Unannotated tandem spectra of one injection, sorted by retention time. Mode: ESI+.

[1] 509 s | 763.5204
strong (>30%): 101.0417
medium (5-30%): 102.0446 102.0992 104.0421 104.0788
weak (<5%): 551.3264 607.3906

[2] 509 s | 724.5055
strong (>30%): 551.3267 607.3900 685.4360 686.4404
medium (5-30%): 495.2617 496.2651 552.3289 608.3936 623.4926 663.4530 664.4574 687.4432
weak (<5%): 439.1967 601.5100 609.3976 665.4627 721.4714

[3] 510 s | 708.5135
strong (>30%): 495.2627 496.2661 551.3267 552.3303 607.3907 608.3942 663.4542 664.4580
medium (5-30%): 439.1973 497.2697 553.3329 609.3979 665.4606
weak (<5%): 440.2001

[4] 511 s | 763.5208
strong (>30%): 101.0420
medium (5-30%): 102.0443 102.0998 104.0419 104.0781
weak (<5%): 495.2628 551.3243 607.3945

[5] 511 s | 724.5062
strong (>30%): 551.3267 607.3910 685.4370 686.4401
medium (5-30%): 495.2626 496.2664 552.3297 608.3947 663.4543 664.4575 687.4429
weak (<5%): 439.1981 601.5107 623.4920 665.4619

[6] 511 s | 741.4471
strong (>30%): 461.1993 741.4465
medium (5-30%): 76.0432 124.9112 142.9236 462.2024 495.2628 551.3276 552.3294 607.3892 608.3947 663.4540 664.4603
weak (<5%): 439.1984 496.2628 599.5071 609.3967 685.4371

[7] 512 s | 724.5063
strong (>30%): 495.2635 551.3270 607.3920 685.4375 686.4413
medium (5-30%): 439.1987 496.2659 552.3305 608.3950 663.4550 664.4579 687.4435
weak (<5%): 553.3348 601.5112 623.4915

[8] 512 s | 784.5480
strong (>30%): 105.0414 122.0701 124.0608 184.0532 551.3265 607.3906 663.4546
medium (5-30%): 118.0593 123.0684 125.0601 495.2630 496.2672 552.3326 599.5031 600.5076 608.3953 609.3997 664.4596

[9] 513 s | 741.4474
strong (>30%): 461.1999 741.4476
medium (5-30%): 124.9116 142.9239 462.2031 495.2630 551.3272 607.3923 663.4542
weak (<5%): 76.0430 439.1998 463.2068 496.2695 552.3321 599.5022 608.3948 609.3986 664.4576

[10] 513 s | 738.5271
strong (>30%): 461.2009
medium (5-30%): 74.0639 76.0429 124.9111 142.9236 462.2026 495.2629 496.2645 551.3280 552.3289 599.5068 607.3915 608.3945 663.4557 664.4578 735.4403
weak (<5%): 439.1972 736.6136

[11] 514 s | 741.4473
strong (>30%): 461.2000 741.4474
medium (5-30%): 124.9110 462.2031
weak (<5%): 76.0435 142.9238 495.2637 551.3298 552.3323 599.5015 600.5113 607.3914 639.4940 663.4544 664.4559

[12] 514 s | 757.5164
strong (>30%): 599.5034 600.5074
medium (5-30%): 263.2221 337.2635 601.5102
weak (<5%): 95.0559 123.0903 154.9879 245.2111

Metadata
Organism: Agaricus semotus
Instrument: impact HD
Material: mushroom fruiting body tissue
Setting: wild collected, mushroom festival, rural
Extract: methanol
Dataset: Mount Pisgah Mushrooms 2019 Samples
MassIVE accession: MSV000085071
